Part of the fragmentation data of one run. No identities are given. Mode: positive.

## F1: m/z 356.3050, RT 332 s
strong (>30%): 279.192
medium (5-30%): 164.072 209.117 227.128 278.737 280.195 290.964 305.162 311.130 313.169 331.177
weak (<5%): 130.976 221.084 226.978 228.134 270.156 281.121 310.090

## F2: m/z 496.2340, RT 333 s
strong (>30%): 493.314 494.207 494.312
medium (5-30%): 98.976 124.123 153.037 203.087 263.133 301.176 302.180 313.168 332.664 350.697 396.218 400.037 443.203 445.195 464.191

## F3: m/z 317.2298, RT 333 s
strong (>30%): 109.100 133.025 159.012 171.115 179.178 197.047 222.008 229.010 235.099 239.113 269.091 282.180 301.212 305.173 305.315 308.288 313.184 315.270

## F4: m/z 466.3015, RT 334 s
strong (>30%): 80.025 150.063 206.075 214.023 271.129 326.220 335.144 337.121 345.096 360.694 369.125 378.652 405.115 407.237 419.185 435.524 442.190 443.116

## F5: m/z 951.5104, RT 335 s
strong (>30%): 478.233 479.237 496.203 498.195
medium (5-30%): 301.170 480.231 481.229 492.246 494.242 495.223 496.014 496.054 497.201 499.192 500.203
weak (<5%): 179.967 277.934 295.168

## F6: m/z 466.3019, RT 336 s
strong (>30%): 172.050 201.033 227.098 336.208 338.210 377.120 398.891 402.712 407.204 418.338 437.224 438.233 439.227 442.198 463.256 464.245
medium (5-30%): 313.171 335.169

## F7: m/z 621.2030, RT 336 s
strong (>30%): 121.025 149.024 193.051 237.079 238.077 301.177 345.155 385.089 423.052 577.140
medium (5-30%): 150.026 175.068 282.112 313.061 363.223 366.172 429.125 564.070

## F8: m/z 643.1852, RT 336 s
strong (>30%): 265.065 301.176 303.135 361.236 403.819 452.238 573.342 641.335
medium (5-30%): 187.064 263.164 287.141 362.236 372.935 386.208 387.230 432.187 470.125 573.381

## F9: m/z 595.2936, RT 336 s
strong (>30%): 120.105 135.085 140.071 217.037 253.011 281.144 295.243 301.178 315.181 341.100 341.200 343.213 344.143 361.232 492.082 523.881 573.319 593.309

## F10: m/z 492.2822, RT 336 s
strong (>30%): 227.149 235.134 248.182 287.013 294.929 298.108 318.081 328.193 351.177 367.792 413.286 442.197 448.071 456.275 458.190 460.185 472.289 490.212

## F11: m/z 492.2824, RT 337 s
strong (>30%): 156.077 235.133 252.020 281.144 301.173 372.179 421.233 425.192 442.183 458.180 459.186 459.227 460.192 461.181 462.188 489.286 490.205 490.278

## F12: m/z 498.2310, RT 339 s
strong (>30%): 496.202
medium (5-30%): 495.252

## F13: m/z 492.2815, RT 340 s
strong (>30%): 252.018 458.187 459.184 460.182 461.187
medium (5-30%): 444.188 462.166

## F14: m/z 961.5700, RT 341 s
strong (>30%): 492.248 493.251 494.245
medium (5-30%): 495.250 496.198
weak (<5%): 497.201

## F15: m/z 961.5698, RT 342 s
strong (>30%): 492.248
medium (5-30%): 493.252 494.246 495.250 496.199

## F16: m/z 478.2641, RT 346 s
strong (>30%): 147.043 443.193 444.187 475.298 476.215
medium (5-30%): 178.045 237.041 270.245 301.173 320.012 341.208 353.225 371.074 384.928 388.014 405.156 412.895 472.849

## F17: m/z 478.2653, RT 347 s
strong (>30%): 122.056 157.025 166.048 168.018 184.033 225.210 226.738 237.200 379.171 387.148 398.899 434.188 444.185 445.182 450.197 451.836 457.828 476.219

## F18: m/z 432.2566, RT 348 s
strong (>30%): 135.983 172.069 200.069 226.945 282.139 319.225 321.133 326.181 345.199 347.191 353.426 366.179 372.144 381.231 392.077 425.717 427.353 430.261

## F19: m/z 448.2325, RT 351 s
strong (>30%): 202.962 210.994 247.152 247.938 296.102 301.167 306.202 317.202 339.192 363.157 367.136 384.970 401.167 402.844 412.102 418.253 443.140 444.653

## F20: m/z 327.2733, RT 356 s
strong (>30%): 126.055 151.154 152.138 180.135 180.173 181.082 212.065 225.174 244.093 247.115 267.267 286.185 293.189 303.170 307.210 309.141 310.303 313.051

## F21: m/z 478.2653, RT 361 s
strong (>30%): 476.216
medium (5-30%): 147.046 151.081 164.063 167.004 180.989 238.024 276.073 321.776 362.871 367.239 394.034 395.422 417.660 437.712 438.382 444.202 452.734

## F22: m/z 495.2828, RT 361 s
strong (>30%): 492.235 493.236
weak (<5%): 471.255

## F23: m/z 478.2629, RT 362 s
strong (>30%): 476.217
medium (5-30%): 107.099 143.041 171.037 191.112 218.015 221.013 243.947 288.989 301.185 340.888 349.245 388.265 426.264 445.191 450.237 459.197 476.318

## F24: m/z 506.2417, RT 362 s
strong (>30%): 211.113 241.046 244.921 382.328 383.706 423.348 444.125 460.669 462.161 464.221 480.049 486.352 502.979 504.247

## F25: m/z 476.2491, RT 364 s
strong (>30%): 133.084 150.095 169.042 174.048 218.015 257.098 272.066 296.111 300.870 368.876 369.052 370.242 410.240 424.262 441.771 442.194 452.064 454.479

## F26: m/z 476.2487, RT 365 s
strong (>30%): 165.012 170.052 220.939 244.071 259.314 278.087 355.892 408.499 410.247 424.255 440.242 442.190 442.270 443.262 444.182 445.196 474.000 474.273

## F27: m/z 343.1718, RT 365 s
strong (>30%): 95.086 105.072 136.148 192.164 197.022 197.164 225.091 235.139 249.177 263.116 266.139 270.245 301.138 302.139 312.151 314.211 327.235 341.263

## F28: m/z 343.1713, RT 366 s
strong (>30%): 100.076 128.980 133.117 156.144 159.004 257.188 281.185 285.079 288.912 301.140 309.131 323.202 325.675 327.228 328.229 341.201 341.234 341.280

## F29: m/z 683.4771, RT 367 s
strong (>30%): 110.863 123.083 135.064 184.107 224.053 275.145 347.159 361.115 371.169 481.966 550.875 571.783 577.105 597.320 601.152 605.335 614.288 681.272

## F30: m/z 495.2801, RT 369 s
strong (>30%): 492.234 493.233
medium (5-30%): 154.039 163.121 164.067 172.048 182.039 183.020 220.935 226.953 242.055 434.682 455.733 460.214 466.228
weak (<5%): 325.076 492.062 493.315

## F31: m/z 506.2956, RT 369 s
strong (>30%): 504.250
medium (5-30%): 142.082 164.111 183.103 200.070 221.097 226.948 235.142 258.991 288.930 311.336 397.178 432.019 442.835 444.230 445.226 446.231 467.146

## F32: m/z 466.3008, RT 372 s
strong (>30%): 177.056 213.031 436.224 437.227 464.195
medium (5-30%): 185.035 207.171 230.061 232.058 324.100 325.103 326.096 434.208 438.221 463.273 463.302 463.777 464.233

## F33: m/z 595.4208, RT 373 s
strong (>30%): 158.959 176.089 199.094 203.779 213.962 279.166 287.140 330.183 362.856 393.332 419.928 424.217 469.246 484.021 518.775 546.544 551.286 592.300

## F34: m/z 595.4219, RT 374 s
strong (>30%): 105.965 112.047 174.153 176.935 361.186 430.234 437.258 459.265 483.054 483.220 508.803 509.272 510.276 520.531 530.017 532.351 592.294 593.301

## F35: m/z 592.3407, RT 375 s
strong (>30%): 128.022 134.090 164.098 239.982 263.119 271.149 272.156 304.065 330.914 339.182 367.167 420.193 441.224 453.179 503.261 538.212 589.282 590.422

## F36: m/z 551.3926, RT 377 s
strong (>30%): 132.045 161.101 184.113 215.145 223.137 258.111 261.138 287.091 392.232 417.717 418.893 465.238 466.279 486.217 488.919 506.198 525.318 533.187

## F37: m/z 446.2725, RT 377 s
strong (>30%): 134.097 152.103 153.044 170.078 188.081 278.100 356.268 366.249 391.361 394.248 394.294 395.255 396.244 401.161 410.735 426.272 427.289 428.269

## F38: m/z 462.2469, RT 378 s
strong (>30%): 111.123 115.054 155.067 184.115 199.098 223.139 229.896 233.026 289.192 290.876 294.188 344.147 377.209 416.989 426.091 428.876 430.188 430.741

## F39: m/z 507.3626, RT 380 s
strong (>30%): 274.149 294.173 342.151 360.162
medium (5-30%): 127.037 279.180 282.080 344.140 361.163 399.230 412.216 421.212 426.221 444.241 448.236 462.212 463.217 505.299

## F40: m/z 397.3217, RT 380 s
strong (>30%): 271.154
medium (5-30%): 119.082 121.064 135.083 145.100 149.102 161.061 165.040 165.091 165.140 177.108 182.187 199.111 207.102 355.131 359.226 394.233 395.227

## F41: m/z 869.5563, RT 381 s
strong (>30%): 446.245 447.247 448.242
medium (5-30%): 449.244

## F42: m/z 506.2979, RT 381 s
strong (>30%): 183.984 342.153 360.163 361.164 462.207 504.248
medium (5-30%): 243.934 280.164 294.172 312.188 329.984 344.153 446.242 448.243 456.239 464.208 480.211 482.217

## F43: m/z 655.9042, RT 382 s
strong (>30%): 443.233 443.733 444.233 444.735 445.231
medium (5-30%): 411.707 414.254 427.723 428.225 429.221 437.308 443.128 446.227 446.764 481.253 503.778 506.263 608.143

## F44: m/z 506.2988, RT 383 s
strong (>30%): 262.149 273.207 292.162 294.170 342.153 343.147 350.656 360.162 404.173 454.259 462.209 504.252 504.759
medium (5-30%): 168.029 170.023 291.121 313.195 455.286

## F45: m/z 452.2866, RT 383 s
strong (>30%): 449.242 450.245
medium (5-30%): 424.222 448.238
weak (<5%): 218.054 246.202 392.234 424.273 449.329

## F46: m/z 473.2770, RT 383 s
strong (>30%): 137.095 138.064 170.048 225.101 229.124 247.083 302.249 360.158 394.251 406.160 414.243 423.233 430.225 438.217 439.226 440.254 441.708 462.209

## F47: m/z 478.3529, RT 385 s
strong (>30%): 119.055 131.052 164.070 182.036 189.164 243.022 329.208 365.197 419.276 430.213 432.764 434.258 448.076 449.292 453.255 475.241 475.748 476.246

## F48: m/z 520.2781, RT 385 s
strong (>30%): 83.895 133.062 244.224 274.142 310.189 332.930 338.200 363.857 395.482 432.201 436.144 444.217 445.225 449.248 476.186 486.226 489.219 517.367

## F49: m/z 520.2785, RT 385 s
strong (>30%): 133.101 173.133 223.137 236.147 295.165 340.234 345.015 356.846 365.118 432.226 442.255 444.228 449.252 494.258 501.285 506.265 509.458 518.739

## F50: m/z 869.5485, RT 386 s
strong (>30%): 446.243 448.241
medium (5-30%): 447.245 449.244 520.241

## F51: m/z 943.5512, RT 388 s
strong (>30%): 446.244 520.244
medium (5-30%): 447.246 448.240 449.245 521.247 522.242

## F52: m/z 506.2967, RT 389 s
strong (>30%): 504.281
medium (5-30%): 133.090 168.042 195.069 222.122 238.121 294.177 294.892 295.295 312.193 360.159 371.159 381.178 416.189 468.205 470.237 471.242 488.212

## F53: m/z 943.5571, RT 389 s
strong (>30%): 446.244
medium (5-30%): 447.247 448.241 449.244 520.243 521.244 522.242

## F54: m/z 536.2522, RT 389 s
strong (>30%): 157.098 181.005 183.067 200.140 207.134 262.142 270.118 371.052 406.276 416.721 464.196 466.227 473.204 493.197 503.333 506.230 533.305 533.369

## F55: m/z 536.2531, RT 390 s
strong (>30%): 95.069 164.070 195.116 214.122 217.018 262.152 284.106 366.089 432.185 467.740 470.507 480.783 534.314

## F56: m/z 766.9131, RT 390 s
strong (>30%): 517.235 517.736 518.235 518.733
medium (5-30%): 165.049 206.191 430.251 434.190 438.239 458.216 487.227 487.724 494.199 519.233 519.733 520.239 572.182 574.177

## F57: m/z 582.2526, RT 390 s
strong (>30%): 360.163 432.195 434.192
medium (5-30%): 147.044 227.981 262.146 280.155 312.183 327.088 330.153 330.197 342.155 369.218 396.223 433.198 444.163 478.174 522.239

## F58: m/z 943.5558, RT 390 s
strong (>30%): 446.243
medium (5-30%): 447.246 448.241 449.243 520.242 521.246 522.239

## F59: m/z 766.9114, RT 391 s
strong (>30%): 517.234 517.738 518.235 518.734 519.233
medium (5-30%): 165.052 260.065 270.313 406.215 433.200 466.232 468.241 498.264 519.734 520.227 572.190 573.194 596.226

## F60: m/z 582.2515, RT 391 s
strong (>30%): 280.155 294.171 312.183 360.158 432.192 434.198
medium (5-30%): 121.072 214.227 314.131 322.159 330.193 337.115 343.147 344.143 444.202 490.201 518.185 520.238

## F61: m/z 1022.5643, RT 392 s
strong (>30%): 520.243 521.246 522.241
medium (5-30%): 523.244 524.246

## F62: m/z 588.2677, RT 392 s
strong (>30%): 520.243 521.241 522.238
medium (5-30%): 116.133 164.070 280.035 313.168 346.111 426.211 466.239 497.192 506.222 523.244 542.301 544.208 585.215 586.224
weak (<5%): 588.264

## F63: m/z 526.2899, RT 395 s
strong (>30%): 523.244 524.248
medium (5-30%): 123.114 147.087 153.123 155.025 185.012 200.049 260.067 335.254 406.217 434.232 466.239 467.243 468.240 469.237 498.165 522.245

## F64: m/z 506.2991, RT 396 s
strong (>30%): 504.285
medium (5-30%): 125.128 200.062 241.273 302.978 312.177 315.929 323.178 381.183 406.124 414.767 418.439 426.007 428.228 434.207 444.228 460.202 472.236

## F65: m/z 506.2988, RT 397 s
strong (>30%): 504.283
medium (5-30%): 147.085 243.110 270.318 360.167 361.165 363.005 367.176 377.203 378.097 412.258 415.185 433.192 445.118 446.012 459.182 462.227 463.203

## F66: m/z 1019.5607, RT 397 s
strong (>30%): 520.243 522.241
medium (5-30%): 521.246 523.244
weak (<5%): 524.250

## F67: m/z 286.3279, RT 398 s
strong (>30%): 66.986 160.035 203.142 225.101 226.111 227.208 230.114 231.102 238.115 245.116 245.168 257.105 259.110 268.721 269.107 275.123 284.295 284.330

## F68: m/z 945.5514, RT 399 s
strong (>30%): 446.242 447.246 448.240
medium (5-30%): 449.240 520.243 521.245 522.239 523.240
weak (<5%): 450.238

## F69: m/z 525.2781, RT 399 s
strong (>30%): 522.241 523.244
weak (<5%): 164.072 288.920 316.223 352.187 354.195 369.062 482.719 518.569 521.252 522.334 522.363 522.414 523.625

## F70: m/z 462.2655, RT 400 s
strong (>30%): 460.259
medium (5-30%): 149.097 165.061 173.055 175.040 237.201 244.997 260.075 276.928 282.007 312.856 378.222 382.178 392.316 427.222 433.005 437.676 459.864

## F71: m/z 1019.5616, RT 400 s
strong (>30%): 520.243 522.239
medium (5-30%): 521.247 523.246
weak (<5%): 524.243

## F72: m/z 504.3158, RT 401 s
strong (>30%): 469.234 470.238 501.260 502.267
medium (5-30%): 120.071 138.064 147.044 165.079 186.021 202.036 204.104 262.073 267.136 340.867 387.135 415.183 471.228 472.764

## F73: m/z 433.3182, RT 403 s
strong (>30%): 116.958 155.076 155.102 158.962 162.013 203.020 236.197 247.079 256.214 269.109 309.199 354.106 369.200 401.111 406.172 407.195 413.973 431.278

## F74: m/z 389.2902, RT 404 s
strong (>30%): 118.067 156.011 169.926 179.797 207.200 248.159 259.139 279.028 285.050 290.919 305.147 309.255 315.240 315.876 326.888 365.040 385.289 387.749

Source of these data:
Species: Cyanobacteria
Acquired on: maXis
Preparation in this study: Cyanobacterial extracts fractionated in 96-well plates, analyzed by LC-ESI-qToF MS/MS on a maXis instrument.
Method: LC-ESI-qToF MS/MS, maXis
Study: Cyanobacteria
